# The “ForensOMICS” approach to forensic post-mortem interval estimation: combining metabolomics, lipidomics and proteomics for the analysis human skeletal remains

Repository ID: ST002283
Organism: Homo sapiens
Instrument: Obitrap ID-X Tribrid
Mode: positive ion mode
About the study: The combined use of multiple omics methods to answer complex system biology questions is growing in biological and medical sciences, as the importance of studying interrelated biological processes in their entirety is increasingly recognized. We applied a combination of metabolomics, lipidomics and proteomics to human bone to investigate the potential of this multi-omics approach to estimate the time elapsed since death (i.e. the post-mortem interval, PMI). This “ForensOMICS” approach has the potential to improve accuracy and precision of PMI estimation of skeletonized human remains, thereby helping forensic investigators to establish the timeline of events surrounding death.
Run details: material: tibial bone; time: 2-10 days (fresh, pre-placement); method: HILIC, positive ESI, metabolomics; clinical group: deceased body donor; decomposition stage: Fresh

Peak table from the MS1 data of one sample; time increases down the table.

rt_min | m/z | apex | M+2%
7.47 | 125.9858 | 5.9e4 | -
7.47 | 385.2442 | 5.6e4 | -
7.47 | 771.0489 | 5.0e4 | -
7.47 | 762.0500 | 4.7e4 | -
7.47 | 626.0616 | 4.6e4 | -
7.47 | 880.6129 | 4.2e4 | -
7.48 | 582.2906 | 1.1e5 | -
7.48 | 749.0362 | 7.1e4 | -
7.48 | 705.0096 | 6.3e4 | -
7.48 | 524.7070 | 5.9e4 | -
7.48 | 534.3862 | 5.9e4 | -
7.48 | 594.9446 | 5.9e4 | -
7.48 | 713.0072 | 5.4e4 | -
7.48 | 622.4385 | 4.6e4 | -
7.48 | 483.2551 | 4.6e4 | -
7.48 | 583.4087 | 4.5e4 | -
7.48 | 629.4690 | 4.5e4 | -
7.48 | 321.8935 | 4.5e4 | -
7.48 | 616.9578 | 4.4e4 | -
7.48 | 536.4018 | 4.3e4 | -
7.51 | 270.1918 | 7.7e4 | -
7.53 | 200.1389 | 1.5e5 | -
7.53 | 416.2849 | 1.2e5 | -
7.53 | 372.2590 | 1.2e5 | -
7.53 | 328.2320 | 1.2e5 | -
7.53 | 508.6589 | 1.1e5 | -
7.53 | 721.5050 | 9.2e4 | -
7.53 | 685.6490 | 7.7e4 | -
7.53 | 349.1827 | 7.5e4 | -
7.53 | 371.2036 | 6.6e4 | -
7.53 | 420.4045 | 6.3e4 | -
7.53 | 504.3369 | 6.2e4 | -
7.53 | 393.2093 | 5.7e4 | -
7.53 | 695.5083 | 5.4e4 | -
7.53 | 607.9581 | 5.2e4 | -
7.53 | 828.5141 | 5.2e4 | -
7.53 | 437.2351 | 5.1e4 | -
7.53 | 585.4430 | 5.1e4 | -
7.53 | 798.4998 | 4.9e4 | -
7.53 | 481.2608 | 4.4e4 | -
